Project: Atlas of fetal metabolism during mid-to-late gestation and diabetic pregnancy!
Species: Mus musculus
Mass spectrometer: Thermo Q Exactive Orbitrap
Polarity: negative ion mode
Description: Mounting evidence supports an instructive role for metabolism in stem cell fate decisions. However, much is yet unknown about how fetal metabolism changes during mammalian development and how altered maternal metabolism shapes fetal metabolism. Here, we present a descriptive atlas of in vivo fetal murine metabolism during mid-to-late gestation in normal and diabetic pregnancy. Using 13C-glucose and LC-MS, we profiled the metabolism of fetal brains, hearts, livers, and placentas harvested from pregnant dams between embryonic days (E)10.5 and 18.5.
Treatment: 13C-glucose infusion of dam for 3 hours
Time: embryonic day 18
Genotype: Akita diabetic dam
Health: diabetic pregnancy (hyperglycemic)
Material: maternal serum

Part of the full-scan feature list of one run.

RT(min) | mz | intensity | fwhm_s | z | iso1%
0.43 | 167.052 | 2.2e4 | 27 | - | -
0.43 | 94.991 | 1.3e4 | 34 | - | -
0.55 | 182.978 | 2.7e4 | 61 | - | -
0.66 | 182.947 | 2.7e4 | 58 | - | -
0.78 | 183.028 | 1.0e5 | 34 | - | -
0.78 | 182.991 | 9.8e4 | 31 | - | -
0.89 | 167.052 | 2.2e4 | 20 | - | -
1.00 | 169.086 | 1.3e4 | 24 | - | -
1.11 | 172.956 | 1.8e5 | 68 | - | -
1.17 | 184.988 | 3.7e4 | 54 | - | -
1.17 | 166.077 | 3.3e4 | 51 | - | -
1.17 | 79.955 | 3.2e4 | 48 | - | -
1.17 | 167.052 | 2.4e4 | 14 | - | -
1.23 | 182.980 | 3.1e4 | 30 | - | -
1.23 | 166.031 | 2.7e4 | 27 | - | -
1.23 | 169.085 | 1.4e4 | 14 | - | -
1.23 | 411.087 | 1.3e4 | 51 | - | -
1.28 | 183.029 | 9.5e4 | 20 | - | -
1.34 | 184.952 | 3.3e4 | 44 | - | -
1.39 | 182.990 | 1.1e5 | 13 | - | -
1.44 | 762.504 | 4.8e5 | 22 | - | -
1.44 | 486.570 | 3.8e5 | 31 | - | -
1.44 | 857.514 | 3.5e5 | 14 | - | -
1.49 | 547.140 | 4.6e5 | 22 | - | -
1.49 | 485.420 | 4.0e5 | 11 | - | -
1.49 | 367.356 | 3.6e5 | 25 | - | -
1.49 | 326.146 | 3.6e5 | 22 | - | -
1.49 | 485.211 | 3.5e5 | 31 | - | -
1.49 | 325.310 | 3.4e5 | 22 | - | -
1.49 | 428.205 | 2.9e5 | 19 | - | -
1.49 | 96.285 | 2.8e5 | 17 | - | -
1.49 | 421.224 | 2.6e5 | 19 | - | -
1.49 | 417.208 | 2.5e5 | 33 | - | -
1.49 | 77.478 | 2.4e5 | 17 | - | -
1.49 | 182.987 | 1.8e5 | 20 | - | -
1.53 | 297.278 | 5.4e5 | 14 | - | -
1.53 | 335.151 | 4.8e5 | 25 | - | -
1.53 | 279.245 | 4.7e5 | 11 | - | -
1.53 | 486.393 | 4.7e5 | 19 | - | -
1.53 | 309.278 | 4.7e5 | 25 | - | -
1.53 | 293.177 | 4.3e5 | 25 | - | -
1.53 | 323.167 | 3.7e5 | 22 | - | -
1.53 | 91.243 | 3.5e5 | 28 | - | -
1.53 | 183.009 | 3.3e5 | 16 | - | -
1.53 | 637.304 | 2.9e5 | 20 | - | -
1.53 | 70.816 | 2.5e5 | 16 | - | -
1.53 | 816.535 | 2.5e5 | 25 | - | -
1.58 | 344.152 | 5.7e5 | 16 | - | -
1.58 | 283.312 | 5.2e5 | 28 | - | -
1.58 | 331.263 | 5.0e5 | 25 | - | -
1.58 | 145.049 | 4.8e5 | 11 | - | -
1.58 | 295.263 | 3.8e5 | 11 | - | -
1.58 | 121.572 | 2.4e5 | 22 | - | -
1.62 | 315.216 | 5.4e5 | 16 | - | -
1.62 | 326.268 | 5.3e5 | 25 | - | -
1.62 | 279.356 | 5.2e5 | 25 | - | -
1.62 | 168.988 | 5.2e5 | 16 | - | -
1.62 | 267.195 | 5.0e5 | 16 | - | -
1.62 | 239.128 | 4.2e5 | 19 | - | -
1.62 | 257.211 | 4.1e5 | 16 | - | -
1.62 | 283.391 | 4.1e5 | 30 | - | -
1.62 | 412.175 | 3.9e5 | 19 | - | -
1.62 | 281.373 | 3.4e5 | 19 | - | -
1.62 | 313.310 | 2.9e5 | 19 | - | -
1.62 | 233.153 | 2.8e5 | 22 | - | -
1.62 | 355.320 | 2.6e5 | 16 | - | -
1.62 | 85.028 | 2.3e5 | 42 | - | -
1.62 | 70.317 | 1.5e5 | 14 | - | -
1.67 | 183.137 | 5.7e5 | 14 | - | -
1.67 | 241.071 | 5.5e5 | 14 | - | -
1.67 | 255.289 | 5.5e5 | 22 | - | -
1.67 | 313.237 | 4.8e5 | 19 | - | -
1.67 | 341.279 | 4.6e5 | 22 | - | -
1.67 | 429.153 | 4.4e5 | 14 | - | -
1.67 | 227.247 | 4.3e5 | 19 | - | -
1.67 | 278.370 | 3.4e5 | 22 | - | -
1.67 | 403.188 | 3.0e5 | 16 | - | -
1.67 | 290.211 | 3.0e5 | 16 | - | -
1.67 | 293.211 | 2.6e5 | 22 | - | -
1.67 | 223.132 | 2.6e5 | 22 | - | -
1.67 | 277.143 | 2.2e5 | 22 | - | -
1.67 | 204.101 | 2.1e5 | 16 | - | -
1.67 | 547.429 | 1.8e5 | 22 | - | -
1.67 | 70.312 | 1.7e5 | 14 | - | -
1.71 | 255.177 | 4.6e5 | 22 | - | -
1.71 | 226.143 | 4.0e5 | 22 | - | -
1.71 | 287.185 | 4.0e5 | 14 | - | -
1.71 | 240.159 | 3.7e5 | 16 | - | -
1.71 | 282.609 | 3.1e5 | 14 | - | -
1.71 | 149.023 | 3.0e5 | 16 | - | -
1.71 | 257.138 | 2.5e5 | 22 | - | -
1.71 | 305.222 | 2.2e5 | 11 | - | -
1.71 | 195.101 | 1.7e5 | 14 | - | -
1.76 | 500.275 | 5.6e5 | 19 | - | -
1.76 | 287.221 | 4.7e5 | 11 | - | -
1.76 | 311.221 | 4.0e5 | 25 | - | -
1.76 | 306.206 | 3.9e5 | 16 | - | -
1.76 | 476.276 | 3.8e5 | 16 | - | -
1.76 | 210.148 | 3.5e5 | 30 | - | -
1.76 | 167.106 | 3.4e5 | 14 | - | -
1.76 | 221.081 | 3.4e5 | 11 | - | -
1.76 | 270.170 | 3.0e5 | 11 | - | -
1.76 | 273.133 | 2.8e5 | 14 | - | -
1.76 | 578.306 | 2.7e5 | 14 | - | -
1.76 | 324.217 | 2.3e5 | 14 | - | -
1.76 | 273.170 | 2.2e5 | 19 | - | -
1.76 | 252.232 | 2.1e5 | 16 | - | -
1.76 | 239.139 | 2.0e5 | 31 | - | -
1.76 | 570.338 | 2.0e5 | 16 | - | -
1.76 | 295.081 | 1.3e5 | 17 | - | -
1.76 | 215.127 | 1.3e5 | 28 | - | -
1.80 | 155.070 | 5.3e5 | 19 | - | -
1.80 | 255.205 | 4.4e5 | 22 | - | -
1.80 | 349.237 | 3.9e5 | 19 | - | -
1.80 | 199.133 | 3.9e5 | 25 | - | -
1.80 | 237.112 | 3.5e5 | 16 | - | -
1.80 | 151.038 | 3.4e5 | 22 | - | -
1.80 | 309.206 | 3.3e5 | 22 | - | -
1.80 | 227.127 | 2.9e5 | 30 | - | -
1.80 | 433.233 | 2.9e5 | 14 | - | -
1.80 | 184.133 | 2.9e5 | 14 | - | -
1.80 | 299.221 | 2.8e5 | 16 | - | -
1.80 | 279.123 | 2.6e5 | 14 | - | -
1.80 | 211.096 | 2.6e5 | 22 | - | -
1.80 | 437.265 | 2.5e5 | 19 | - | -
1.80 | 244.154 | 2.5e5 | 19 | - | -
1.80 | 197.117 | 2.1e5 | 14 | - | -
1.80 | 217.107 | 2.0e5 | 19 | - | -
1.80 | 478.291 | 1.5e5 | 11 | - | -
1.85 | 198.112 | 5.7e5 | 14 | - | -
1.85 | 99.043 | 5.1e5 | 14 | - | -
1.85 | 391.283 | 4.1e5 | 11 | - | -
1.85 | 389.195 | 3.4e5 | 17 | - | -
1.85 | 554.306 | 2.9e5 | 17 | - | -
1.85 | 201.021 | 2.4e5 | 19 | - | -
1.85 | 150.947 | 2.2e5 | 14 | - | -
1.85 | 241.107 | 2.1e5 | 14 | - | -
1.89 | 280.293 | 4.7e5 | 30 | - | -
1.89 | 173.117 | 4.2e5 | 19 | - | -
1.89 | 225.112 | 2.6e5 | 17 | - | -
1.94 | 145.085 | 5.1e5 | 8 | - | -
1.94 | 311.076 | 4.1e5 | 11 | - | -
1.94 | 183.101 | 3.8e5 | 25 | - | -
1.94 | 281.174 | 3.8e5 | 11 | - | -
1.94 | 405.263 | 3.6e5 | 11 | - | -
1.94 | 164.976 | 3.3e5 | 11 | - | -
1.94 | 201.112 | 2.9e5 | 37 | - | -
1.94 | 169.085 | 2.5e5 | 19 | - | -
1.94 | 331.190 | 2.4e5 | 11 | - | -
1.94 | 213.112 | 2.4e5 | 22 | - | -
1.94 | 143.070 | 2.1e5 | 37 | - | -
1.94 | 238.126 | 1.5e5 | 14 | - | -
1.94 | 311.185 | 1.5e5 | 17 | - | -
1.94 | 243.122 | 1.5e5 | 20 | - | -
1.94 | 183.028 | 1.2e5 | 38 | - | -
1.99 | 242.011 | 5.6e5 | 14 | - | -
1.99 | 283.117 | 5.0e5 | 17 | - | -
1.99 | 127.075 | 5.0e5 | 14 | - | -
1.99 | 113.059 | 4.7e5 | 22 | - | -
1.99 | 377.195 | 4.5e5 | 8 | - | -
1.99 | 187.096 | 4.4e5 | 17 | - | -
1.99 | 185.080 | 4.0e5 | 14 | - | -
1.99 | 203.091 | 3.1e5 | 11 | - | -
1.99 | 278.106 | 2.9e5 | 8 | - | -
1.99 | 215.091 | 2.6e5 | 11 | - | -
1.99 | 267.086 | 2.6e5 | 8 | - | -
1.99 | 267.123 | 2.6e5 | 8 | - | -
1.99 | 285.133 | 2.5e5 | 22 | - | -
1.99 | 271.154 | 2.2e5 | 23 | - | -
1.99 | 203.127 | 2.2e5 | 8 | - | -
1.99 | 201.075 | 2.2e5 | 20 | - | -
1.99 | 189.112 | 2.1e5 | 14 | - | -
1.99 | 173.080 | 2.1e5 | 14 | - | -
1.99 | 363.216 | 2.0e5 | 20 | - | -
1.99 | 227.091 | 1.9e5 | 8 | - | -
1.99 | 185.026 | 1.2e5 | 14 | - | -
2.03 | 215.000 | 3.2e5 | 14 | - | -
2.03 | 164.034 | 2.0e5 | 17 | - | -
2.03 | 176.985 | 1.9e5 | 12 | - | -
2.03 | 135.061 | 1.1e5 | 17 | - | -
2.08 | 255.188 | 1.1e5 | 42 | - | -
2.08 | 144.044 | 1.0e5 | 57 | - | -
2.08 | 234.973 | 7.6e4 | 12 | - | -
2.13 | 249.087 | 4.2e5 | 48 | - | -
2.13 | 137.023 | 3.6e5 | 21 | - | -
2.13 | 171.010 | 2.1e5 | 24 | - | -
2.13 | 172.929 | 2.0e5 | 12 | - | -
2.13 | 172.996 | 1.9e5 | 15 | - | -
2.18 | 353.008 | 3.4e5 | 12 | - | -
2.18 | 93.033 | 3.0e5 | 17 | - | -
2.18 | 173.989 | 2.8e5 | 15 | - | -
2.18 | 165.054 | 2.7e5 | 39 | - | -
2.18 | 138.018 | 1.8e5 | 69 | - | -
2.18 | 218.995 | 1.0e5 | 12 | - | -
2.18 | 164.019 | 9.6e4 | 21 | - | -
2.18 | 113.023 | 8.7e4 | 60 | - | -
2.18 | 182.954 | 7.9e4 | 17 | - | -
2.18 | 171.076 | 7.7e4 | 24 | - | -
2.23 | 665.298 | 4.7e5 | 24 | 1 | 31
2.23 | 173.015 | 2.5e5 | 15 | - | -
